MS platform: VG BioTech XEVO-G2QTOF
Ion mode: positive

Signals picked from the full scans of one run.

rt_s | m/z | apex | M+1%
579 | 186.982 | 3.5e2 | -
579 | 182.962 | 3.0e2 | -
580 | 186.985 | 3.3e2 | -
580 | 113.017 | 5.0e2 | -
580 | 520.341 | 2.9e2 | -
580 | 140.996 | 3.1e2 | -
581 | 113.015 | 3.0e2 | -
581 | 186.985 | 3.2e2 | -
581 | 141.962 | 3.4e2 | -
581 | 141.983 | 3.3e2 | -
582 | 182.986 | 6.3e2 | -
582 | 140.998 | 3.0e2 | -
582 | 223.989 | 3.2e2 | -
583 | 113.017 | 4.8e2 | -
583 | 186.954 | 4.3e2 | -
584 | 267.169 | 2.9e2 | -
584 | 186.958 | 6.8e2 | -
585 | 113.014 | 2.9e2 | -
585 | 195.993 | 3.1e2 | -
586 | 223.989 | 3.6e2 | 17
586 | 141.961 | 3.5e2 | -
586 | 182.960 | 3.2e2 | -
586 | 132.532 | 2.8e2 | -
587 | 163.113 | 3.5e2 | 19
587 | 219.177 | 3.5e2 | -
587 | 140.996 | 3.4e2 | -
587 | 235.174 | 3.3e2 | -
587 | 163.111 | 3.4e2 | -
588 | 182.963 | 4.2e2 | -
588 | 141.959 | 3.3e2 | -
589 | 235.169 | 5.1e2 | -
589 | 186.982 | 4.4e2 | -
589 | 223.987 | 3.8e2 | -
589 | 113.017 | 4.9e2 | -
589 | 112.518 | 4.5e2 | -
589 | 182.988 | 4.6e2 | -
590 | 186.955 | 4.7e2 | -
591 | 223.991 | 4.0e2 | -
592 | 186.983 | 5.5e2 | -
592 | 141.958 | 4.3e2 | -
592 | 110.520 | 2.9e2 | -
593 | 139.991 | 4.3e2 | -
593 | 112.519 | 5.6e2 | -
593 | 141.983 | 3.2e2 | -
593 | 195.993 | 2.8e2 | 17
593 | 140.994 | 2.9e2 | -
594 | 186.957 | 5.1e2 | -
594 | 223.987 | 3.5e2 | -
595 | 223.989 | 5.1e2 | -
595 | 112.520 | 4.9e2 | -
595 | 182.963 | 5.5e2 | -
595 | 141.984 | 2.8e2 | -
595 | 131.536 | 2.7e2 | -
596 | 171.153 | 3.3e2 | -
596 | 110.522 | 2.7e2 | -
596 | 113.019 | 5.5e2 | -
596 | 141.964 | 2.8e2 | -
597 | 182.961 | 3.6e2 | -
597 | 110.522 | 3.1e2 | -
598 | 182.963 | 4.4e2 | -
598 | 158.003 | 3.4e2 | -
600 | 100.510 | 3.0e2 | -
600 | 154.990 | 3.0e2 | -
600 | 141.958 | 3.5e2 | -
601 | 140.996 | 3.5e2 | -
601 | 223.988 | 4.0e2 | -
601 | 186.983 | 4.9e2 | -
601 | 141.984 | 2.9e2 | -
602 | 139.988 | 6.8e2 | -
602 | 195.995 | 2.9e2 | -
602 | 186.980 | 3.2e2 | -
602 | 156.991 | 3.3e2 | -
602 | 112.519 | 5.7e2 | -
602 | 141.960 | 3.1e2 | -
602 | 195.992 | 3.8e2 | -
603 | 154.966 | 3.5e2 | -
603 | 186.956 | 4.8e2 | -
603 | 140.997 | 3.3e2 | -
603 | 186.982 | 4.6e2 | -
604 | 131.534 | 3.3e2 | -
604 | 141.985 | 3.9e2 | -
604 | 182.963 | 4.8e2 | -
604 | 112.523 | 3.2e2 | -
604 | 154.994 | 2.9e2 | -
604 | 154.965 | 4.4e2 | -
604 | 113.021 | 3.8e2 | -
604 | 141.955 | 3.3e2 | -
605 | 186.978 | 3.4e2 | -
605 | 186.982 | 5.9e2 | -
605 | 141.962 | 3.0e2 | -
605 | 154.965 | 3.0e2 | -
606 | 131.536 | 3.3e2 | -
606 | 223.989 | 6.3e2 | -
607 | 154.989 | 2.9e2 | -
607 | 140.997 | 3.5e2 | -
607 | 182.959 | 3.2e2 | -
608 | 454.295 | 3.9e2 | -
608 | 111.525 | 4.0e2 | -
608 | 141.958 | 4.4e2 | -
609 | 126.972 | 2.8e2 | -
609 | 154.990 | 2.8e2 | -
609 | 131.534 | 3.7e2 | -
609 | 140.993 | 4.0e2 | -
609 | 113.017 | 6.3e2 | -
609 | 496.339 | 3.5e2 | -
609 | 186.986 | 6.0e2 | -
609 | 171.151 | 2.8e2 | -
610 | 182.986 | 5.0e2 | -
610 | 141.957 | 2.9e2 | -
610 | 140.996 | 3.7e2 | -
610 | 277.182 | 3.6e2 | -
611 | 195.993 | 4.4e2 | -
611 | 496.347 | 3.7e2 | -
611 | 186.960 | 3.1e2 | -
611 | 182.962 | 6.1e2 | -
611 | 141.983 | 3.0e2 | -
611 | 131.534 | 3.2e2 | -
611 | 279.095 | 3.1e2 | -
612 | 223.987 | 5.6e2 | -
612 | 182.984 | 4.7e2 | -
612 | 154.967 | 4.1e2 | -
612 | 112.518 | 4.6e2 | -
612 | 141.959 | 4.3e2 | -
612 | 154.991 | 3.1e2 | -
614 | 112.520 | 4.1e2 | -
614 | 171.149 | 3.9e2 | -
614 | 182.985 | 4.3e2 | -
614 | 675.231 | 3.2e2 | -
614 | 186.987 | 4.3e2 | -
614 | 149.989 | 3.0e2 | -
614 | 281.168 | 2.9e2 | -
614 | 185.117 | 4.4e2 | -
614 | 673.214 | 3.6e2 | 66
615 | 657.221 | 5.2e2 | -
615 | 297.145 | 4.1e2 | -
615 | 182.967 | 5.0e2 | -
615 | 126.974 | 3.2e2 | -
616 | 281.174 | 4.9e2 | -
616 | 149.987 | 2.7e2 | -
616 | 156.991 | 2.8e2 | -
616 | 110.521 | 3.7e2 | -
616 | 100.509 | 3.2e2 | -
617 | 131.534 | 4.0e2 | -
617 | 130.050 | 2.8e2 | -
617 | 143.960 | 3.2e2 | -
617 | 112.518 | 5.3e2 | -
617 | 195.994 | 6.4e2 | -
617 | 141.958 | 2.9e2 | -
617 | 140.995 | 4.0e2 | -
618 | 126.975 | 2.9e2 | -
618 | 131.533 | 3.2e2 | -
618 | 112.516 | 5.0e2 | -
618 | 156.989 | 2.9e2 | -
619 | 140.992 | 3.5e2 | -
619 | 205.196 | 3.5e2 | -
619 | 140.995 | 4.5e2 | -
619 | 149.990 | 2.8e2 | -
620 | 131.534 | 4.2e2 | -
620 | 126.972 | 3.8e2 | -
620 | 110.521 | 3.3e2 | -
621 | 140.996 | 4.4e2 | -
621 | 186.957 | 3.4e2 | -
621 | 158.963 | 5.7e2 | -
622 | 182.986 | 5.5e2 | -
622 | 317.122 | 2.9e2 | -
622 | 195.990 | 3.8e2 | -
622 | 109.022 | 2.8e2 | -
622 | 186.980 | 4.6e2 | -
622 | 130.052 | 2.8e2 | -
623 | 317.121 | 5.1e2 | -
623 | 186.982 | 6.2e2 | -
623 | 131.534 | 3.1e2 | -
623 | 178.991 | 3.0e2 | -
624 | 149.991 | 2.9e2 | -
624 | 143.960 | 2.9e2 | -
624 | 112.517 | 4.9e2 | -
625 | 131.535 | 3.9e2 | -
625 | 141.957 | 2.8e2 | -
625 | 141.984 | 3.9e2 | -
625 | 195.991 | 4.2e2 | -
625 | 285.166 | 2.8e2 | -
625 | 141.959 | 3.2e2 | -
625 | 301.142 | 6.4e2 | -
626 | 114.018 | 3.0e2 | -
626 | 154.970 | 4.0e2 | -
626 | 150.030 | 3.0e2 | -
626 | 186.983 | 6.1e2 | -
626 | 110.520 | 3.8e2 | -
626 | 195.993 | 6.6e2 | -
626 | 276.058 | 3.4e2 | -
626 | 154.966 | 6.0e2 | -
626 | 149.988 | 3.4e2 | 16
627 | 186.989 | 3.3e2 | -
627 | 158.962 | 6.7e2 | -
627 | 279.157 | 4.8e2 | -
627 | 178.994 | 2.7e2 | -
628 | 126.973 | 3.9e2 | -
628 | 154.967 | 4.5e2 | -
628 | 142.991 | 3.2e2 | -
628 | 182.983 | 4.2e2 | 14
